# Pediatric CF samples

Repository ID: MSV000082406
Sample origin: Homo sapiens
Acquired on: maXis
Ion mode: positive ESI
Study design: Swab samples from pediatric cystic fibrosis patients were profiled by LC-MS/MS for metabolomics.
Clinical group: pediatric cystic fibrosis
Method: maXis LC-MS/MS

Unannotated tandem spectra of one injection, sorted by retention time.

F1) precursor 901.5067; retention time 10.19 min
m/z 83.045 (4)
m/z 199.166 (17)
m/z 289.098 (4)
m/z 293.206 (5)
m/z 309.276 (9)
m/z 310.280 (4)
m/z 337.103 (100)
m/z 338.104 (22)
m/z 352.183 (5)
m/z 471.340 (5)
m/z 582.384 (4)
m/z 589.517 (59)
m/z 590.518 (7)
m/z 591.458 (4)
m/z 635.330 (4)
m/z 658.489 (4)
m/z 669.478 (5)
m/z 676.322 (4)
m/z 744.547 (5)
m/z 786.522 (4)
m/z 897.552 (4)
m/z 897.657 (8)
m/z 898.631 (7)
m/z 899.577 (5)
m/z 899.647 (14)
m/z 899.740 (4)
m/z 899.951 (7)
m/z 901.507 (82)

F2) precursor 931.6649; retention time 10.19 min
m/z 151.109 (6)
m/z 279.159 (4)
m/z 334.175 (4)
m/z 337.100 (100)
m/z 338.107 (25)
m/z 338.284 (4)
m/z 339.104 (4)
m/z 365.136 (79)
m/z 365.956 (5)
m/z 366.138 (14)
m/z 461.352 (4)
m/z 465.080 (4)
m/z 467.089 (5)
m/z 473.237 (4)
m/z 521.126 (6)
m/z 589.512 (16)
m/z 590.515 (8)
m/z 615.473 (4)
m/z 615.525 (44)
m/z 616.537 (27)
m/z 617.455 (5)
m/z 653.267 (5)
m/z 675.295 (4)
m/z 846.080 (4)
m/z 927.684 (4)
m/z 928.650 (4)
m/z 928.720 (6)
m/z 929.647 (14)

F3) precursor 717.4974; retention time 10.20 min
m/z 117.087 (13)
m/z 118.090 (17)
m/z 128.102 (9)
m/z 170.057 (9)
m/z 174.129 (9)
m/z 175.129 (12)
m/z 233.174 (19)
m/z 234.179 (10)
m/z 293.207 (10)
m/z 313.267 (15)
m/z 333.169 (27)
m/z 337.109 (27)
m/z 337.250 (12)
m/z 347.188 (18)
m/z 349.189 (9)
m/z 367.358 (12)
m/z 403.250 (12)
m/z 447.297 (11)
m/z 491.370 (12)
m/z 505.334 (9)
m/z 523.336 (10)
m/z 536.502 (13)
m/z 554.505 (16)
m/z 561.411 (19)
m/z 564.385 (11)
m/z 715.469 (41)
m/z 715.529 (47)
m/z 717.492 (100)

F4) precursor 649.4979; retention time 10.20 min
m/z 111.084 (2)
m/z 113.101 (2)
m/z 121.102 (2)
m/z 137.128 (2)
m/z 139.107 (2)
m/z 149.130 (2)
m/z 165.124 (2)
m/z 175.108 (2)
m/z 191.099 (2)
m/z 235.125 (2)
m/z 265.247 (2)
m/z 273.228 (2)
m/z 278.189 (2)
m/z 283.234 (2)
m/z 295.227 (2)
m/z 296.243 (2)
m/z 337.103 (100)
m/z 338.107 (19)
m/z 347.178 (2)
m/z 355.271 (2)
m/z 380.233 (2)
m/z 417.183 (2)
m/z 493.356 (2)
m/z 598.405 (2)
m/z 646.476 (2)
m/z 647.392 (2)
m/z 647.476 (12)
m/z 649.497 (30)

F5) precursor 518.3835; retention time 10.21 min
m/z 81.067 (7)
m/z 89.054 (4)
m/z 96.083 (3)
m/z 97.093 (3)
m/z 105.030 (22)
m/z 107.080 (4)
m/z 109.097 (8)
m/z 125.087 (6)
m/z 133.100 (4)
m/z 133.152 (4)
m/z 163.072 (58)
m/z 164.080 (6)
m/z 167.133 (3)
m/z 171.136 (11)
m/z 175.146 (3)
m/z 197.109 (4)
m/z 231.093 (3)
m/z 233.112 (5)
m/z 235.128 (11)
m/z 261.141 (12)
m/z 262.145 (6)
m/z 264.246 (6)
m/z 321.275 (100)
m/z 322.279 (15)
m/z 323.272 (4)
m/z 515.368 (11)
m/z 516.377 (6)
m/z 518.386 (15)

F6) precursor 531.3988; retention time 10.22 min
m/z 85.087 (8)
m/z 93.062 (7)
m/z 105.065 (7)
m/z 121.098 (11)
m/z 124.084 (7)
m/z 125.090 (6)
m/z 148.119 (7)
m/z 181.118 (7)
m/z 184.138 (6)
m/z 191.066 (7)
m/z 207.137 (8)
m/z 235.125 (11)
m/z 245.172 (7)
m/z 249.142 (13)
m/z 261.148 (7)
m/z 275.160 (100)
m/z 275.211 (9)
m/z 275.287 (8)
m/z 276.163 (28)
m/z 277.163 (20)
m/z 277.223 (8)
m/z 303.147 (7)
m/z 305.131 (6)
m/z 487.487 (7)
m/z 516.342 (7)
m/z 528.411 (9)
m/z 529.361 (9)
m/z 531.394 (52)

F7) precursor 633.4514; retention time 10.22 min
m/z 111.075 (11)
m/z 133.096 (16)
m/z 193.123 (20)
m/z 207.150 (14)
m/z 211.063 (13)
m/z 211.090 (58)
m/z 217.103 (15)
m/z 243.094 (12)
m/z 247.233 (19)
m/z 265.242 (15)
m/z 307.258 (15)
m/z 311.292 (14)
m/z 317.193 (12)
m/z 319.188 (13)
m/z 321.236 (82)
m/z 322.236 (14)
m/z 333.273 (15)
m/z 375.278 (12)
m/z 377.194 (14)
m/z 426.337 (13)
m/z 445.348 (14)
m/z 463.353 (15)
m/z 517.412 (11)
m/z 630.479 (15)
m/z 630.520 (19)
m/z 631.332 (11)
m/z 631.449 (55)
m/z 631.522 (100)

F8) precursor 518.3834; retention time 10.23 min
m/z 77.032 (7)
m/z 93.071 (7)
m/z 97.061 (16)
m/z 105.030 (34)
m/z 121.096 (9)
m/z 123.112 (10)
m/z 135.110 (11)
m/z 137.130 (12)
m/z 143.103 (12)
m/z 147.113 (7)
m/z 163.036 (8)
m/z 163.072 (100)
m/z 163.114 (8)
m/z 163.144 (9)
m/z 164.075 (16)
m/z 171.133 (10)
m/z 175.146 (8)
m/z 179.137 (9)
m/z 223.126 (10)
m/z 233.089 (8)
m/z 233.113 (15)
m/z 261.146 (18)
m/z 262.151 (15)
m/z 263.237 (9)
m/z 321.278 (99)
m/z 322.281 (34)
m/z 515.375 (10)
m/z 518.388 (16)

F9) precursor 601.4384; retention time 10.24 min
m/z 107.081 (6)
m/z 127.069 (5)
m/z 161.092 (4)
m/z 168.106 (4)
m/z 180.073 (4)
m/z 189.131 (4)
m/z 199.167 (4)
m/z 209.113 (5)
m/z 235.197 (4)
m/z 249.142 (4)
m/z 275.165 (4)
m/z 283.260 (6)
m/z 315.152 (6)
m/z 317.169 (100)
m/z 318.170 (22)
m/z 319.180 (21)
m/z 320.183 (7)
m/z 321.223 (6)
m/z 335.176 (4)
m/z 343.179 (4)
m/z 345.201 (30)
m/z 346.200 (4)
m/z 347.211 (6)
m/z 365.133 (7)
m/z 598.457 (5)
m/z 599.430 (12)
m/z 599.474 (14)
m/z 601.442 (25)

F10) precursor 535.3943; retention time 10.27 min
m/z 99.038 (4)
m/z 113.061 (10)
m/z 123.112 (11)
m/z 127.071 (6)
m/z 150.096 (4)
m/z 157.093 (5)
m/z 175.067 (4)
m/z 175.147 (4)
m/z 177.105 (5)
m/z 193.127 (4)
m/z 275.160 (8)
m/z 282.274 (5)
m/z 292.201 (4)
m/z 319.226 (5)
m/z 321.213 (6)
m/z 351.232 (3)
m/z 363.173 (5)
m/z 407.269 (5)
m/z 427.442 (5)
m/z 478.421 (6)
m/z 499.329 (4)
m/z 515.517 (3)
m/z 517.386 (5)
m/z 517.417 (3)
m/z 533.419 (21)
m/z 533.521 (5)
m/z 535.395 (100)

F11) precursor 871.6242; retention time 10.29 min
m/z 115.072 (39)
m/z 117.088 (62)
m/z 157.118 (78)
m/z 175.129 (58)
m/z 186.122 (58)
m/z 215.159 (21)
m/z 233.173 (85)
m/z 235.156 (25)
m/z 244.159 (23)
m/z 262.188 (26)
m/z 291.215 (50)
m/z 349.256 (33)
m/z 367.265 (30)
m/z 389.252 (55)
m/z 407.302 (26)
m/z 447.289 (21)
m/z 558.412 (25)
m/z 619.408 (24)
m/z 621.418 (43)
m/z 679.463 (36)
m/z 737.494 (21)
m/z 795.540 (34)
m/z 868.643 (46)
m/z 868.710 (40)
m/z 869.155 (64)
m/z 869.597 (33)
m/z 869.652 (21)
m/z 871.628 (100)

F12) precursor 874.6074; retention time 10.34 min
m/z 115.071 (21)
m/z 117.087 (41)
m/z 157.100 (19)
m/z 157.119 (35)
m/z 159.136 (17)
m/z 175.130 (31)
m/z 186.121 (45)
m/z 206.135 (23)
m/z 215.141 (44)
m/z 233.169 (57)
m/z 244.165 (45)
m/z 291.214 (17)
m/z 302.204 (18)
m/z 302.710 (16)
m/z 389.250 (42)
m/z 447.287 (31)
m/z 505.341 (24)
m/z 563.373 (29)
m/z 621.415 (25)
m/z 679.457 (29)
m/z 737.505 (21)
m/z 795.539 (23)
m/z 853.580 (17)
m/z 871.126 (48)
m/z 871.632 (43)
m/z 872.128 (67)
m/z 872.615 (23)
m/z 874.605 (100)
